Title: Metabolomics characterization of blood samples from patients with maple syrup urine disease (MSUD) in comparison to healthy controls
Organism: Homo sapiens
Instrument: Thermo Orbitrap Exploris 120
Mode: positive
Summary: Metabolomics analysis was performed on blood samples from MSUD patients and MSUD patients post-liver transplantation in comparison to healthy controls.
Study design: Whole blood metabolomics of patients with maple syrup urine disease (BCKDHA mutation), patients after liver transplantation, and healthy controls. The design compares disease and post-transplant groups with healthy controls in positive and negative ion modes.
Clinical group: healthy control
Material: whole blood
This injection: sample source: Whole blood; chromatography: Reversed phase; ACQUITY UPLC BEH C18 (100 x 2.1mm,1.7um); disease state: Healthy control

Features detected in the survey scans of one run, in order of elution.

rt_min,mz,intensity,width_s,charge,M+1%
0.06,158.9722,1.7e5,9,-,-
0.06,113.9639,8.0e5,5,-,-
0.06,139.9634,4.9e5,6,-,-
0.06,140.9618,2.9e5,7,1,10
0.06,131.9744,2.3e5,4,-,-
0.06,361.9124,1.7e5,6,-,-
0.07,164.9481,7.6e5,7,-,-
0.07,157.9739,3.4e5,5,-,-
0.07,155.9745,2.1e5,8,-,-
0.07,146.9376,3.3e5,6,-,-
0.10,202.0777,1.5e6,4,-,-
0.21,143.9591,6.5e5,17,-,-
0.22,161.9696,1.2e6,19,-,-
0.24,202.0777,1.6e6,3,-,-
0.25,87.0806,1.6e6,17,-,-
0.25,426.8211,1.9e5,14,-,-
0.26,163.9403,1.3e6,7,-,-
0.26,454.8162,6.1e5,14,-,-
0.26,114.9717,1.9e5,14,-,-
0.26,204.9668,1.8e5,12,-,-
0.26,156.9660,1.6e5,14,-,-
0.27,177.9563,3.8e5,21,-,-
0.28,125.9612,2.0e5,12,-,-
0.28,448.2906,1.9e5,16,-,-
0.28,135.9455,1.7e6,13,-,-
0.28,163.9403,1.4e6,2,1,2
0.28,186.9562,9.7e5,7,-,-
0.28,153.9560,9.1e5,13,-,-
0.28,181.9508,6.9e5,14,-,-
0.28,213.9227,3.1e5,13,-,-
0.28,107.9507,2.0e5,13,-,-
0.28,231.9332,1.9e5,13,-,-
0.29,202.0777,1.5e6,2,-,-
0.29,136.9533,7.9e5,7,-,-
0.34,163.9403,1.3e6,5,-,-
0.34,482.8112,8.9e5,14,1,9
0.35,74.0964,7.4e5,13,-,-
0.38,102.1154,1.5e6,4,-,-
0.38,84.9599,1.2e6,20,-,-
0.38,105.0033,1.2e6,1,-,-
0.38,71.0729,2.9e5,3,-,-
0.39,110.0088,1.3e6,1,-,-
0.39,148.0263,1.8e5,3,-,-
0.40,249.9256,6.5e5,3,-,-
0.40,175.0312,1.6e5,2,-,-
0.40,91.0270,3.2e5,2,-,-
0.40,250.9337,2.1e5,3,-,-
0.41,81.5206,1.3e6,3,-,-
0.41,106.9634,6.6e5,3,-,-
0.41,163.0026,4.2e5,3,-,-
0.41,112.1123,4.0e5,4,-,-
0.41,163.0451,2.6e5,2,-,-
0.41,204.9285,2.4e5,3,-,-
0.41,70.5142,2.3e5,2,-,-
0.41,227.9444,2.2e5,2,-,-
0.41,163.0277,2.1e5,3,-,-
0.41,202.9767,1.7e5,2,-,-
0.41,233.9315,1.7e5,3,-,-
0.41,88.5249,1.6e5,2,-,-
0.41,100.0245,5.6e5,2,-,-
0.41,119.0191,4.9e5,3,-,-
0.41,193.0019,4.5e5,2,-,-
0.41,129.0147,3.1e5,2,-,-
0.41,124.9738,2.3e5,3,-,-
0.41,432.8939,2.2e5,2,-,-
0.41,94.1036,2.1e5,4,-,-
0.41,72.0807,2.0e5,4,-,-
0.41,189.0607,2.0e5,2,-,-
0.41,261.0305,1.8e5,2,-,-
0.41,304.9334,1.8e5,3,-,-
0.41,253.9318,1.7e5,2,-,-
0.41,471.2077,1.7e5,2,-,-
0.41,165.0608,1.6e5,2,-,-
0.41,129.0165,1.6e5,2,-,-
0.41,188.0403,1.6e5,2,-,-
0.42,162.0073,1.1e6,3,-,-
0.42,147.0139,1.0e6,2,1,15
0.42,168.0505,8.2e5,3,-,-
0.42,402.9359,5.6e5,2,-,-
0.42,182.9621,4.9e5,2,-,-
0.42,234.1812,4.3e5,2,-,-
0.42,221.9307,4.3e5,3,-,-
0.42,91.0276,3.5e5,2,-,-
0.42,246.9786,3.5e5,2,-,-
0.42,248.9005,3.3e5,3,-,-
0.42,175.0254,3.0e5,3,-,-
0.42,170.0298,2.8e5,3,-,-
0.42,460.8890,2.8e5,3,1,38
0.42,81.0143,2.8e5,2,-,-
0.42,161.0295,2.8e5,3,-,-
0.42,170.0661,2.8e5,3,-,-
0.42,284.9255,2.7e5,2,-,-
0.42,260.0102,2.6e5,2,-,-
0.42,99.0337,2.3e5,3,-,-
0.42,255.9390,2.3e5,3,-,-
0.42,268.9480,2.3e5,3,-,-
0.42,144.9809,2.3e5,2,-,-
0.42,273.9495,2.2e5,2,-,-
0.42,231.0350,2.1e5,2,-,-
0.42,255.9441,2.0e5,2,-,-
0.42,191.0400,2.0e5,2,-,-
0.42,265.9032,1.8e5,3,-,-
0.42,82.0139,1.8e5,2,-,-
0.42,70.9797,1.6e5,2,-,-
0.42,164.0404,1.6e5,2,-,-
0.42,145.0346,1.5e6,3,-,-
0.42,68.9821,1.3e6,2,-,-
0.42,147.0251,1.1e6,3,-,-
0.42,147.0306,1.0e6,2,-,-
0.42,177.0243,8.6e5,2,1,16
0.42,143.0016,7.9e5,2,-,-
0.42,223.9889,7.7e5,3,1,22
0.42,142.0349,6.8e5,2,-,-
0.42,261.0054,6.5e5,2,1,31
0.42,165.0244,6.2e5,3,-,-
0.42,152.0360,5.9e5,3,-,-
0.42,88.9527,5.8e5,3,-,-
0.42,152.9686,5.5e5,2,-,-
0.42,362.8862,4.9e5,2,-,-
0.42,328.8979,4.7e5,3,-,-
0.42,161.0120,4.7e5,2,-,-
0.42,79.5195,4.7e5,3,-,-
0.42,174.9913,4.6e5,3,-,-
0.42,159.0138,4.6e5,3,-,-
0.42,173.0658,4.6e5,3,-,-
0.42,138.9915,4.5e5,3,-,-
0.42,129.9793,4.0e5,3,-,-
0.42,173.0294,4.0e5,2,-,-
0.42,194.9812,3.9e5,2,-,-
0.42,127.0242,3.9e5,3,-,-
0.42,162.9914,3.8e5,3,-,-
0.42,134.9582,3.5e5,2,-,-
0.42,184.0281,3.2e5,1,-,-
0.42,160.9931,3.2e5,2,-,-
0.42,179.0036,2.9e5,3,-,-
0.42,344.8755,2.9e5,3,-,-
0.42,190.9887,2.5e5,2,-,-
0.42,86.0258,2.4e5,1,-,-
0.42,274.9924,2.3e5,3,-,-
0.42,170.0410,2.1e5,2,-,-
0.42,248.9764,2.1e5,2,-,-
0.42,427.9019,2.0e5,2,-,-
0.42,177.0070,1.9e5,2,-,-
0.42,169.0516,1.8e5,1,-,-
0.42,333.8782,1.8e5,3,-,-
0.42,110.5417,1.7e5,2,-,-
0.42,100.0330,1.7e5,2,-,-
0.42,67.5098,1.7e5,2,-,-
0.42,109.0053,1.6e5,2,-,-
0.42,276.9477,1.6e5,2,-,-
0.43,198.9399,1.6e6,2,1,11
0.43,286.9584,1.5e6,3,-,-
0.43,257.9771,1.2e6,2,1,14
0.43,221.9818,1.2e6,3,1,17
0.43,239.9666,1.1e6,3,1,13
0.43,222.9787,7.5e5,2,-,-
0.43,304.9690,7.3e5,3,-,-
0.43,147.0502,7.3e5,3,-,-
0.43,287.9591,6.5e5,2,-,-
0.43,458.8558,5.8e5,2,-,-
0.43,144.9921,5.8e5,3,-,-
0.43,332.9640,4.6e5,2,1,34
0.43,169.0458,3.8e5,3,-,-
0.43,305.9696,3.5e5,2,-,-
0.43,238.9541,3.5e5,2,-,-
0.43,403.9373,3.3e5,2,-,-
0.43,175.0451,2.9e5,2,-,-
0.43,514.8838,2.8e5,2,-,-
0.43,513.8872,2.8e5,2,-,-
0.43,528.8637,2.7e5,2,-,-
0.43,382.9285,2.6e5,2,-,-
0.43,147.9897,2.5e5,3,-,-
0.43,484.8914,2.4e5,2,-,-
0.43,221.9885,2.3e5,2,-,-
0.43,189.0070,2.3e5,2,-,-
0.43,252.9717,2.3e5,2,-,-
0.43,165.0356,2.0e5,2,-,-
0.43,384.9260,2.0e5,2,-,-
0.43,108.0044,1.9e5,2,-,-
0.43,182.9024,1.9e5,2,-,-
0.43,214.9176,1.7e6,3,-,-
0.43,346.9085,1.6e6,3,1,17
0.43,330.9309,1.5e6,3,1,22
0.43,416.9164,1.2e6,2,1,39
0.43,129.1387,1.1e6,5,1,11
0.43,400.9388,9.5e5,3,-,-
0.43,442.8784,8.7e5,2,1,26
0.43,302.9360,7.7e5,3,-,-
0.43,288.9559,7.3e5,3,1,24
0.43,116.0708,7.1e5,2,-,-
0.43,401.9397,6.9e5,2,-,-
0.43,398.9060,6.6e5,3,1,33
0.43,130.0863,5.8e5,2,-,-
0.43,512.8864,5.1e5,2,-,-
0.43,190.0022,4.5e5,3,-,-
0.43,259.0149,3.9e5,3,-,-
0.43,556.8591,3.8e5,2,1,42
0.43,262.9560,3.3e5,3,-,-
0.43,572.8363,3.3e5,2,-,-
0.43,306.9664,3.0e5,3,1,32
